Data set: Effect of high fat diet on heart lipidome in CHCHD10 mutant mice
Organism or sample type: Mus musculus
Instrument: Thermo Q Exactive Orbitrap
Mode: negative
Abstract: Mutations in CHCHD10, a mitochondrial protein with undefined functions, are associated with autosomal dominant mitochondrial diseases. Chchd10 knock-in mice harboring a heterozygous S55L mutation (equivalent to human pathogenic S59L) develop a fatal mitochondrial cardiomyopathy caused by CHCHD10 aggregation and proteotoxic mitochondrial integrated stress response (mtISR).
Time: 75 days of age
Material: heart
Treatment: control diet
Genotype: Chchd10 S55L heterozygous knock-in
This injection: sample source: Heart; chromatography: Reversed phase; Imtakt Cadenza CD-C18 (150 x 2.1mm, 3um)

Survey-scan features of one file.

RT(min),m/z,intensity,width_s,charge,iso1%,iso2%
1.98,203.9947,2.4e5,6,-,-,-
1.98,517.9369,2.3e5,7,-,-,-
1.98,513.9617,2.3e5,5,-,-,-
1.98,565.0449,2.3e5,6,-,-,-
1.98,493.9693,2.3e5,8,-,-,-
1.98,224.9591,2.3e5,7,-,-,-
1.98,668.0781,2.2e5,3,-,-,-
1.98,759.9162,2.2e5,6,-,-,-
1.98,285.1128,2.2e5,8,-,-,-
1.98,330.0700,2.2e5,7,-,-,-
1.98,650.9741,2.1e5,5,-,-,-
1.98,264.9347,2.1e5,8,-,-,-
1.98,569.9076,2.1e5,5,-,-,-
1.98,509.9431,2.1e5,6,-,-,-
1.98,523.9915,2.1e5,5,-,-,-
1.98,256.0599,2.0e5,6,-,-,-
1.98,471.9870,2.0e5,7,-,-,-
1.98,304.0708,2.0e5,8,-,-,-
1.98,454.9016,2.0e5,6,-,-,-
1.98,560.9862,2.0e5,5,-,-,-
1.98,721.9602,2.0e5,6,-,-,-
1.98,422.9113,2.0e5,6,-,-,-
1.98,315.0716,2.0e5,7,-,-,-
1.98,327.0295,2.0e5,6,-,-,-
1.98,543.0156,2.0e5,3,-,-,-
1.98,628.9915,1.9e5,5,-,-,-
1.98,243.9662,1.9e5,9,-,-,-
1.98,386.1321,1.9e5,5,-,-,-
1.98,217.0299,1.8e5,5,-,-,-
1.98,460.9559,1.8e5,7,-,-,-
1.98,362.9079,1.8e5,6,-,-,-
1.98,376.9943,1.8e5,6,-,-,-
1.98,214.0334,1.7e5,6,-,-,-
1.98,581.9930,1.7e5,6,-,-,-
1.98,414.9600,1.7e5,6,-,-,-
1.98,269.0547,1.7e5,6,-,-,-
1.98,510.0309,1.7e5,3,-,-,-
1.98,424.0557,1.7e5,7,-,-,-
1.98,444.8723,1.7e5,6,-,-,-
1.98,502.9841,1.6e5,6,-,-,-
1.98,493.9304,1.6e5,5,-,-,-
1.98,455.0297,1.6e5,6,-,-,-
1.98,501.9628,1.6e5,5,-,-,-
1.98,672.8756,1.6e5,5,-,-,-
1.98,477.9955,1.5e5,5,-,-,-
1.98,670.8783,1.5e5,8,-,-,-
1.98,666.9484,1.5e5,5,-,-,-
1.98,446.0846,1.5e5,5,-,-,-
1.98,471.0037,1.5e5,6,-,-,-
1.98,332.9570,1.5e5,6,-,-,-
1.98,508.0173,1.5e5,5,-,-,-
1.98,527.0887,1.5e5,3,-,-,-
1.98,737.9340,1.4e5,5,-,-,-
1.98,429.0077,1.4e5,5,-,-,-
1.98,511.1609,1.4e5,3,-,-,-
1.98,462.0583,1.4e5,5,-,-,-
1.98,354.0272,1.4e5,5,-,-,-
1.98,352.9885,1.3e5,6,-,-,-
1.98,314.0971,1.3e5,6,-,-,-
1.98,566.0184,1.2e5,5,-,-,-
1.98,372.1163,1.2e5,5,-,-,-
1.98,370.9401,1.1e5,7,-,-,-
1.98,382.1010,7.6e4,8,-,-,-
1.98,364.0924,7.0e4,6,-,-,-
1.98,531.9518,6.9e4,6,-,-,-
1.98,265.9954,6.8e4,8,-,-,-
1.98,368.0264,6.0e4,12,-,-,-
2.00,298.0700,6.1e5,16,-,-,-
2.00,577.0407,5.6e5,6,-,-,-
2.00,293.0496,5.4e5,6,-,-,-
2.00,336.0915,5.1e5,6,-,-,-
2.00,498.0321,5.1e5,6,-,-,-
2.00,420.1253,4.9e5,7,-,-,-
2.00,573.1105,4.7e5,6,-,-,-
2.00,362.1207,4.4e5,6,-,-,-
2.00,499.0517,4.1e5,5,-,-,-
2.00,514.0055,4.1e5,7,-,-,-
2.00,680.0744,4.1e5,6,-,-,-
2.00,503.9768,3.8e5,6,-,-,-
2.00,229.0120,3.6e5,19,-,-,-
2.00,389.1317,3.5e5,7,-,-,-
2.00,505.1065,3.4e5,5,-,-,-
2.00,488.0026,3.4e5,6,-,-,-
2.00,434.9964,3.3e5,6,-,-,-
2.00,521.0338,3.3e5,5,-,-,-
2.00,407.0993,3.2e5,6,-,-,-
2.00,543.0624,3.2e5,5,-,-,-
2.00,411.9928,3.2e5,5,-,-,-
2.00,451.9459,3.2e5,6,-,-,-
2.00,520.0603,3.0e5,7,-,-,-
2.00,599.0705,2.9e5,5,-,-,-
2.00,718.0298,2.8e5,6,-,-,-
2.00,539.0049,2.7e5,5,-,-,-
2.00,283.0686,2.6e5,9,-,-,-
2.00,595.0132,2.6e5,5,-,-,-
2.00,435.9711,2.5e5,6,-,-,-
2.00,504.0866,2.4e5,6,-,-,-
2.00,403.0065,2.3e5,8,-,-,-
2.00,510.0113,2.3e5,8,-,-,-
2.00,236.4780,2.2e5,7,-,-,-
2.00,347.0709,2.1e5,6,-,-,-
2.00,435.1247,2.1e5,6,-,-,-
2.00,406.9375,2.0e5,8,-,-,-
2.00,438.0671,2.0e5,8,-,-,-
2.00,583.0960,1.9e5,6,-,-,-
2.00,755.9854,1.9e5,7,-,-,-
2.00,618.9772,1.9e5,6,-,-,-
2.00,222.0985,1.8e5,7,-,-,-
2.00,482.0582,1.6e5,6,-,-,-
2.00,471.0713,1.6e5,7,-,-,-
2.00,445.0545,1.6e5,10,-,-,-
2.00,690.0591,1.5e5,6,-,-,-
2.00,489.9997,1.5e5,6,-,-,-
2.00,547.9258,1.4e5,6,-,-,-
2.00,466.0209,1.4e5,5,-,-,-
2.00,775.8900,1.3e5,6,-,-,-
2.00,565.9763,1.2e5,3,-,-,-
2.00,422.0930,7.7e4,5,-,-,-
2.00,237.0916,7.0e4,5,-,-,-
2.00,474.0638,6.4e4,6,-,-,-
2.00,350.0720,6.3e4,7,-,-,-
2.02,535.1547,6.2e5,7,1,30,-
2.02,289.0679,5.5e5,8,-,-,-
2.02,380.0824,5.4e5,5,-,-,-
2.02,452.0831,4.4e5,8,-,-,-
2.02,398.1431,2.9e5,7,-,-,-
2.02,472.0548,2.9e5,9,-,-,-
2.02,365.0505,2.8e5,9,-,-,-
2.02,302.0664,2.7e5,8,-,-,-
2.02,334.0752,2.5e5,6,-,-,-
2.02,451.0984,2.3e5,8,-,-,-
2.02,228.0642,2.2e5,13,-,-,-
2.02,391.1045,1.9e5,5,-,-,-
2.02,242.0791,1.9e5,13,-,-,-
2.02,557.1363,1.5e5,6,-,-,-
2.02,517.1033,1.2e5,5,-,-,-
2.02,434.1200,1.2e5,6,-,-,-
2.02,585.8813,1.1e5,6,-,-,-
2.02,288.0839,1.1e5,10,-,-,-
2.02,307.0730,9.2e4,7,-,-,-
2.04,312.0953,4.5e5,8,-,-,-
2.04,347.0596,3.2e5,19,-,-,-
2.04,372.1051,2.0e5,7,-,-,-
2.04,319.0784,1.9e5,6,-,-,-
2.04,292.0677,1.7e5,6,-,-,-
2.04,310.0782,1.5e5,5,-,-,-
2.04,660.1695,1.2e5,6,-,-,-
2.04,511.1432,1.1e5,6,-,-,-
2.04,611.1462,1.0e5,47,-,-,-
2.04,306.0581,1.0e5,5,-,-,-
2.04,282.0283,1.0e5,6,-,-,-
2.04,387.0326,9.7e4,6,-,-,-
2.04,231.0878,9.1e4,75,-,-,-
2.04,295.9849,8.9e4,6,-,-,-
2.04,221.9844,8.4e4,3,-,-,-
2.04,323.0602,7.7e4,5,-,-,-
2.05,298.0239,5.9e5,8,-,-,-
2.05,208.9859,4.9e5,12,1,5,36
2.05,265.0193,4.7e5,7,-,-,-
2.05,276.0409,2.5e5,8,-,-,-
2.05,320.0622,2.1e5,6,-,-,-
2.05,302.0523,1.9e5,7,-,-,-
2.05,248.9247,1.8e5,7,-,-,-
2.05,441.0683,1.3e5,3,-,-,-
2.05,313.9970,1.2e5,5,-,-,-
2.05,209.0667,1.1e5,8,-,-,-
2.05,259.0227,1.1e5,22,-,-,-
2.05,390.1158,9.8e4,7,-,-,-
2.05,225.0619,8.4e4,15,-,-,-
2.05,266.9612,7.6e4,3,-,-,-
2.05,355.0760,7.0e4,5,-,-,-
2.05,486.1046,7.0e4,8,-,-,-
2.05,338.0733,6.5e4,5,-,-,-
2.05,225.0994,5.6e4,5,-,-,-
2.07,219.0148,3.3e5,19,-,-,-
2.07,269.0881,1.6e5,14,-,-,-
2.07,785.1532,7.5e4,9,-,-,-
2.07,237.0618,6.8e4,6,-,-,-
2.07,248.0403,6.7e4,5,-,-,-
2.07,239.0774,6.6e4,5,-,-,-
2.07,373.0382,6.3e4,5,-,-,-
2.07,253.0932,5.7e4,6,-,-,-
2.07,249.0618,5.5e4,6,-,-,-
2.07,278.0519,5.5e4,6,-,-,-
2.09,251.9952,4.5e5,8,1,5,-
2.09,247.0633,2.7e5,5,-,-,-
2.09,357.1060,2.1e5,12,-,-,-
2.09,258.0500,1.6e5,6,-,-,-
2.09,332.0968,1.4e5,6,-,-,-
2.09,392.1205,1.3e5,8,1,15,-
2.09,273.0497,7.1e4,6,-,-,-
2.11,277.0738,3.3e5,8,1,9,-
2.11,395.0614,2.9e5,7,1,22,-
2.11,236.0212,2.2e5,8,-,-,-
2.11,379.0878,1.6e5,7,-,-,-
2.11,366.0505,1.1e5,8,-,-,-
2.11,224.9579,9.4e4,11,-,-,-
2.11,289.0384,7.9e4,6,-,-,-
2.11,276.0777,7.1e4,8,-,-,-
2.11,341.0800,6.5e4,6,-,-,-
2.11,365.0909,6.4e4,7,-,-,-
2.11,370.1371,6.1e4,6,-,-,-
2.11,418.0933,6.1e4,8,-,-,-
2.11,364.0347,6.0e4,5,-,-,-
2.11,257.0762,5.9e4,9,-,-,-
2.11,216.0686,5.3e4,8,-,-,-
2.11,261.0789,5.0e4,5,-,-,-
2.13,217.0121,5.0e5,7,-,-,-
2.13,231.0320,2.4e5,7,-,-,-
2.13,201.0382,1.2e5,7,-,-,-
2.13,343.1180,1.2e5,8,-,-,-
2.13,331.0844,8.7e4,7,-,-,-
2.13,359.1254,8.2e4,9,-,-,-
2.13,342.0881,6.8e4,8,-,-,-
2.13,243.0683,6.4e4,6,-,-,-
2.13,364.0713,5.1e4,7,-,-,-
2.15,391.1163,8.9e4,9,-,-,-
2.17,277.1231,4.7e5,8,1,11,5
2.17,313.1000,2.1e5,9,1,11,32
2.17,402.1381,8.2e4,8,-,-,-
2.17,367.1547,6.6e4,8,-,-,-
2.17,279.0725,5.7e4,13,-,-,-
2.17,319.1336,5.4e4,7,-,-,-
2.19,269.0438,4.0e5,10,1,9,30
2.19,323.0988,2.6e5,10,1,12,-
2.19,355.1106,1.8e5,8,1,10,-
2.19,233.0670,1.0e5,13,-,-,-
2.19,409.1656,7.5e4,8,-,-,-
2.19,444.1488,5.7e4,8,-,-,-
2.19,433.1268,5.7e4,8,-,-,-
2.25,329.1911,2.2e5,8,1,16,-
2.25,298.9435,6.3e4,7,-,-,-
2.29,659.3967,5.9e4,7,1,37,-
2.37,329.1152,7.0e4,8,1,21,-
2.41,369.2290,8.2e4,12,1,27,-
2.58,497.1687,6.1e4,20,1,29,-
2.60,242.1768,4.6e5,10,1,16,-
2.60,313.1204,8.1e4,12,1,25,-
2.64,447.1355,1.4e5,10,1,20,-
2.70,353.2342,6.4e4,10,1,28,-
2.72,329.2342,1.1e5,10,1,17,-
3.00,432.1785,4.9e4,10,1,25,-
3.09,469.3658,5.3e4,10,1,38,-
3.19,581.2420,6.8e4,12,1,39,-
3.27,488.2387,8.9e4,11,1,24,-
3.29,410.2222,5.9e5,8,1,23,32
3.29,785.4757,2.4e5,8,1,56,37
3.29,499.2605,1.5e5,8,1,25,-
3.29,464.2772,1.1e5,10,1,29,3
3.31,472.2227,8.5e4,8,1,22,-
3.45,329.0476,3.7e5,9,1,11,7
3.45,375.0531,1.4e5,9,1,11,-
3.45,392.0435,1.2e5,9,1,13,7
3.45,365.0242,8.0e4,9,1,11,40
3.53,581.2421,1.7e5,11,1,38,7
3.76,431.1848,4.4e5,9,1,22,4
3.76,448.1752,2.1e5,9,1,19,4
3.76,421.1563,1.9e5,9,1,20,28
3.82,661.2778,6.7e4,26,-,-,-
3.92,297.1536,5.4e5,18,1,18,4
3.94,265.1484,5.0e5,10,1,12,4
3.94,350.1262,6.5e4,10,1,17,-
4.15,390.2408,1.0e5,10,1,27,-
4.25,643.2905,4.4e5,10,1,34,9
4.31,590.2512,6.7e4,10,1,34,-
4.39,586.3158,1.7e5,12,1,29,-
4.41,771.2386,6.6e4,8,-,-,-
4.43,687.2771,6.3e5,10,1,32,9
4.43,739.2485,2.4e5,8,1,30,14
4.43,755.2647,1.6e5,10,1,35,-
4.43,749.2473,1.6e5,10,1,31,15
4.43,719.2142,1.4e5,10,1,29,43
4.43,1239.5845,1.0e5,7,1,78,-
4.43,703.2497,9.0e4,8,-,-,-
4.43,817.2349,8.3e4,10,1,41,-
4.43,807.2369,6.0e4,10,1,38,-
4.45,704.2682,1.6e5,10,1,40,13
4.45,787.2022,7.9e4,8,1,15,54
4.45,677.2478,7.8e4,10,1,44,33
4.45,718.2064,7.4e4,10,-,-,-
4.49,396.1464,1.2e5,16,1,21,-
4.49,498.3555,8.2e4,8,1,33,-
4.49,239.1655,5.5e4,8,-,-,-
4.51,544.2685,1.8e5,10,1,31,-
4.51,379.1564,9.3e4,23,-,-,-
4.51,481.3651,6.6e4,8,1,29,-
4.53,522.2627,5.8e4,8,1,25,-
4.55,309.1746,1.5e5,9,1,18,-
4.55,481.2577,6.5e4,10,1,36,-
4.57,663.2754,7.4e4,9,1,29,-
4.59,555.2736,2.0e5,9,1,28,8
4.59,279.1639,1.2e5,9,1,21,-
4.61,520.2687,1.3e5,9,1,25,-
4.61,498.2636,1.1e5,9,1,22,-
4.63,481.2027,7.9e4,10,1,45,-
4.65,645.3058,1.7e5,10,1,39,7
4.67,512.3002,7.1e4,10,1,29,-
4.74,562.3161,1.6e5,16,1,28,7
4.82,531.2739,1.3e5,10,1,30,8
4.82,481.2580,7.0e4,12,1,27,-
4.88,353.2009,9.1e4,10,1,15,-
4.90,317.2124,6.3e4,12,1,22,-
4.94,271.2281,9.0e4,19,1,19,-
4.96,575.2611,1.2e5,8,1,28,-
4.96,460.3284,6.9e4,12,1,26,-
4.98,474.2629,7.8e4,10,1,30,-
5.00,538.3153,4.8e5,9,1,28,4
5.00,512.2994,3.2e5,8,1,32,-
5.00,810.2766,1.4e5,8,1,34,21
5.00,1247.6498,1.1e5,6,1,51,-
5.00,689.2934,1.0e5,9,1,36,-
5.00,397.2266,1.0e5,8,-,-,-
5.00,765.2952,6.2e4,11,-,-,-
5.00,606.3038,5.7e4,7,-,-,-
5.00,878.2634,5.6e4,8,1,53,-
5.02,664.3028,5.5e5,9,1,33,8
5.02,552.3096,4.8e5,8,1,32,8
5.02,602.3026,4.6e5,8,1,33,32
5.02,748.3059,2.8e5,9,1,38,11
5.02,1179.6636,2.8e5,7,1,88,25
5.02,742.2895,2.5e5,8,1,45,12
5.02,696.2922,2.3e5,8,-,-,-
5.02,732.2901,2.3e5,8,1,44,-
5.02,758.2614,2.2e5,8,1,33,70
5.02,485.0690,1.7e5,7,1,28,-
5.02,826.2492,1.1e5,9,1,49,64
5.02,657.3244,9.1e4,8,-,-,-
5.02,764.2817,8.6e4,9,-,-,-
5.02,816.2922,8.1e4,7,1,40,-
5.02,800.2773,7.1e4,11,1,27,-
5.02,1188.6362,6.7e4,7,1,76,-
5.02,656.3562,5.9e4,8,-,-,-
5.02,749.2785,5.9e4,9,1,30,-
5.02,713.3791,5.1e4,8,-,-,-
5.04,697.3099,1.4e5,9,1,52,-
5.04,670.2898,1.2e5,9,1,38,-
5.04,757.2537,8.2e4,8,-,-,-
5.04,1196.6551,6.1e4,6,-,-,-
5.04,1231.6326,5.1e4,6,1,88,-
5.06,645.3051,2.8e5,9,1,36,10
5.06,652.3262,1.3e5,8,1,32,-
5.06,546.2837,5.1e4,9,-,-,-
5.08,386.2373,1.6e5,8,1,27,-
5.08,441.2529,5.3e4,8,-,-,-
5.14,570.2840,2.5e5,11,-,-,-
5.14,410.1620,1.2e5,15,-,-,-
5.16,393.1720,1.4e5,11,1,24,-
5.18,653.3021,2.3e5,8,1,35,-
5.18,575.2607,7.5e4,8,-,-,-
5.20,740.2801,6.0e4,8,-,-,-
5.20,802.2491,5.8e4,8,-,-,-
5.21,528.3085,5.6e5,9,1,43,-
5.21,578.3019,4.5e5,8,1,26,33
5.21,295.2277,4.4e5,10,1,17,-
5.21,640.3018,3.6e5,9,1,31,-
5.21,1091.6111,2.8e5,7,1,54,34
5.21,672.2915,1.8e5,9,-,-,-
5.21,1155.6634,1.6e5,6,1,61,-
5.21,303.2329,1.4e5,7,1,17,-
5.21,734.2605,1.1e5,9,1,30,99
5.21,722.2231,1.1e5,10,1,28,-
5.21,708.2892,1.0e5,9,-,-,-
5.21,868.5174,9.8e4,9,1,52,-
5.21,676.2270,8.0e4,9,-,-,-
5.21,646.2880,7.9e4,9,-,-,-
5.21,872.4518,6.8e4,6,-,-,-
5.23,622.2552,3.8e5,9,1,30,-
5.23,1131.6628,2.5e5,6,1,73,36
5.23,644.2368,2.4e5,10,1,32,-
5.23,450.2630,1.8e5,8,1,17,-
5.23,624.2021,1.7e5,9,1,45,-
5.23,718.2892,1.7e5,8,1,60,-
5.23,670.2084,1.5e5,7,-,-,-
5.23,327.2327,1.3e5,7,1,24,-
5.23,640.3265,1.2e5,10,1,53,-
5.23,669.2044,1.1e5,8,-,-,-
5.23,650.1514,1.1e5,5,-,-,-
5.23,850.4701,1.0e5,8,-,-,-
5.23,786.2762,8.9e4,7,-,-,-
5.23,1152.5844,8.9e4,6,-,-,-
5.23,692.1909,8.1e4,8,-,-,-
5.23,424.2471,7.9e4,6,-,-,-
5.23,712.2222,6.4e4,8,-,-,-
5.23,523.9672,5.7e4,7,-,-,-
5.23,524.5985,4.9e4,7,-,-,-
5.25,293.1764,3.3e5,35,-,-,-
5.25,654.2365,3.2e5,9,1,40,-
5.25,1071.5459,3.0e5,7,1,63,-
5.25,539.3181,2.7e5,13,1,28,-
5.25,1135.5977,2.0e5,7,1,61,31
5.25,724.3060,1.8e5,10,1,33,-
5.25,582.2364,1.8e5,8,1,31,29
5.25,323.1897,1.7e5,7,-,-,-
5.25,672.2085,1.5e5,8,1,41,46
5.25,628.3262,1.4e5,8,-,-,-
5.25,673.3085,1.1e5,8,-,-,-
5.25,665.2058,9.6e4,8,1,33,-
5.25,1199.6507,8.9e4,8,1,51,-
5.25,738.1964,8.3e4,8,-,-,-
5.25,614.2475,7.0e4,5,-,-,-
